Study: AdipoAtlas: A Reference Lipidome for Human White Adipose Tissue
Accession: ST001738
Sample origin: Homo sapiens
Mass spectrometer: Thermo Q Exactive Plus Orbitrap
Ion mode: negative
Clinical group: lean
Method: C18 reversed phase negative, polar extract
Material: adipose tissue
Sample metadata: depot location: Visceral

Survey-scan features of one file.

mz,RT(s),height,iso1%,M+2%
413.213,516,8.1e4,25,50
375.248,516,6.5e4,-,-
441.207,516,6.4e4,-,-
772.324,516,5.7e4,-,-
455.317,516,5.3e4,44,-
158.975,516,9.8e5,-,-
408.161,516,1.2e5,20,-
461.201,516,6.7e4,-,-
681.141,516,5.3e4,-,-
393.213,516,4.1e4,-,-
279.233,518,4.9e5,19,-
637.353,519,6.3e4,-,-
419.180,520,1.8e5,-,-
420.183,521,5.1e4,-,-
737.427,522,6.0e4,43,-
134.865,523,1.0e6,-,-
480.310,523,7.5e4,26,-
504.442,523,4.0e4,-,-
134.865,525,1.1e6,-,-
739.443,525,6.4e4,53,-
396.218,527,6.4e5,25,3
134.865,532,1.0e6,-,-
370.887,534,7.5e4,-,-
134.865,536,1.0e6,-,-
248.960,539,1.2e6,-,-
498.847,539,4.6e4,-,-
134.865,540,1.0e6,-,-
444.891,540,4.5e4,-,-
298.887,540,4.5e4,-,-
310.931,540,7.8e5,-,-
462.880,540,7.7e4,-,-
265.951,543,4.9e4,-,-
197.963,544,6.1e4,-,-
234.912,544,5.6e4,-,-
288.937,545,1.2e5,-,-
517.445,545,6.1e4,-,-
119.947,545,9.2e4,-,-
436.877,546,1.3e5,-,-
302.899,546,5.4e4,-,-
640.839,546,5.3e4,-,-
134.865,546,1.0e6,-,-
516.442,546,1.7e5,-,-
474.380,546,1.2e5,36,-
566.834,547,3.9e4,-,-
329.249,547,1.3e5,-,-
243.953,547,5.0e4,-,-
416.353,548,4.2e4,-,-
419.180,548,1.0e5,30,-
134.865,551,9.7e5,-,-
299.259,552,5.8e4,26,-
134.865,552,1.0e6,-,-
400.909,553,6.8e4,-,-
376.904,554,5.8e4,-,-
305.249,554,4.8e4,-,-
539.102,554,6.4e4,28,65
148.950,554,6.1e4,-,-
313.239,554,4.4e4,-,-
509.190,556,6.5e4,32,-
134.865,557,1.1e6,-,-
514.893,557,4.2e5,-,-
447.909,557,4.9e4,-,-
449.327,557,4.5e4,-,-
582.881,558,2.4e5,-,-
666.842,558,4.4e4,-,-
712.839,558,6.6e4,-,-
718.856,559,7.5e4,-,-
470.366,559,1.0e5,29,-
560.886,559,5.6e4,-,-
786.843,559,4.6e4,-,-
570.847,559,4.1e4,-,-
134.865,560,1.2e6,-,-
443.349,560,9.5e4,25,-
530.867,560,8.4e4,-,-
440.889,560,2.2e5,-,-
520.849,560,6.3e4,-,-
588.837,560,5.0e4,-,-
333.898,560,4.1e4,-,-
452.923,561,3.8e5,-,-
588.898,561,1.5e5,-,-
430.928,561,9.4e4,-,-
259.934,561,6.0e4,-,-
561.252,561,5.2e4,-,-
644.851,561,1.0e5,-,-
598.855,561,6.8e4,-,-
296.951,561,4.0e4,-,-
521.329,563,6.5e4,-,-
604.872,563,4.4e4,-,-
477.281,563,4.5e4,-,-
341.306,564,7.3e5,-,-
409.294,564,9.7e4,-,-
424.912,564,8.1e4,-,-
402.885,564,5.6e4,-,-
552.367,564,4.9e4,-,-
108.935,565,2.0e5,-,-
468.897,565,7.5e4,-,-
243.947,565,7.1e4,-,-
536.884,565,6.2e4,-,-
342.309,565,1.8e5,13,-
576.864,565,1.5e5,-,-
498.916,565,5.9e4,-,-
364.938,565,4.7e4,-,-
316.948,566,1.0e6,-,-
446.906,566,5.1e5,-,-
374.906,566,1.6e5,-,-
492.899,566,6.8e4,-,-
435.348,566,4.5e4,35,-
134.865,566,1.1e6,-,-
405.268,567,1.3e5,-,-
508.876,568,1.9e5,-,-
650.868,569,1.2e5,-,-
656.885,569,6.7e4,-,-
312.875,570,5.3e4,-,-
228.963,571,7.1e4,-,-
217.865,571,4.4e4,-,-
362.941,571,3.0e5,-,-
464.314,571,1.0e5,-,-
493.336,571,4.6e4,-,-
453.926,571,4.2e4,-,-
572.852,572,7.9e4,-,-
134.865,572,1.0e6,-,-
294.953,572,2.5e5,-,-
566.903,572,4.9e4,-,-
311.934,573,5.1e4,-,-
168.836,573,4.3e4,-,-
225.897,573,6.2e4,-,-
504.864,574,1.1e5,-,-
515.897,574,4.3e4,-,-
578.869,574,7.2e4,-,-
216.937,574,6.7e4,-,-
215.868,575,6.4e4,-,-
395.908,575,5.6e4,-,-
385.939,575,4.7e4,-,-
506.861,575,3.9e4,-,-
310.931,576,8.0e5,-,-
356.924,576,6.4e4,-,-
438.874,576,4.8e4,-,-
451.343,576,8.2e5,29,5
164.927,576,2.8e5,-,-
520.910,576,2.3e5,-,-
372.901,576,1.7e5,-,-
442.894,576,1.3e5,-,-
308.916,576,1.0e5,-,-
296.890,576,6.7e4,-,-
134.865,577,1.1e6,-,-
248.900,577,1.1e5,-,-
519.330,577,6.8e4,33,-
333.938,577,7.5e4,-,-
401.925,577,4.9e4,-,-
227.967,578,6.2e4,-,-
240.929,578,9.7e4,-,-
306.919,579,3.0e5,-,-
510.881,579,9.5e4,-,-
378.918,580,9.3e5,-,-
368.890,580,2.0e5,-,-
169.833,580,6.2e4,-,-
363.941,580,4.2e4,-,-
352.912,582,6.9e4,-,-
300.902,583,1.5e5,-,-
379.922,583,7.1e4,-,-
284.925,583,4.2e4,-,-
327.921,584,4.7e4,-,-
134.865,585,1.1e6,-,-
305.249,587,7.7e4,-,-
239.949,587,4.8e4,-,-
134.865,588,1.2e6,-,-
160.976,588,1.1e5,-,-
372.312,590,4.3e4,-,-
178.978,590,6.9e5,-,-
543.292,590,3.4e5,30,6
475.304,590,3.1e5,34,6
679.266,590,1.1e5,29,-
139.040,590,8.3e4,-,-
142.896,590,8.3e4,-,-
533.263,590,7.7e4,28,28
673.250,590,7.6e4,30,-
605.262,590,6.3e4,29,-
612.282,590,5.7e4,-,-
747.254,590,5.2e4,-,-
741.237,590,5.2e4,-,-
407.317,591,1.2e6,26,-
256.955,591,8.5e4,-,-
611.279,592,1.9e5,-,-
601.250,592,4.2e4,-,-
331.264,592,2.2e5,23,-
409.323,592,5.0e4,-,-
421.245,593,2.3e5,25,-
519.143,594,7.8e4,-,-
521.141,595,7.1e4,20,-
651.124,598,4.1e4,28,-
384.161,599,1.1e5,19,-
467.338,600,2.1e5,30,-
499.364,600,4.7e4,-,-
134.865,601,1.3e6,-,-
589.153,601,1.3e5,-,-
453.178,601,1.0e5,-,-
521.166,601,9.8e4,22,-
559.295,601,6.8e4,31,-
417.207,601,5.8e4,-,-
374.132,601,4.4e4,-,-
389.213,602,9.1e4,24,35
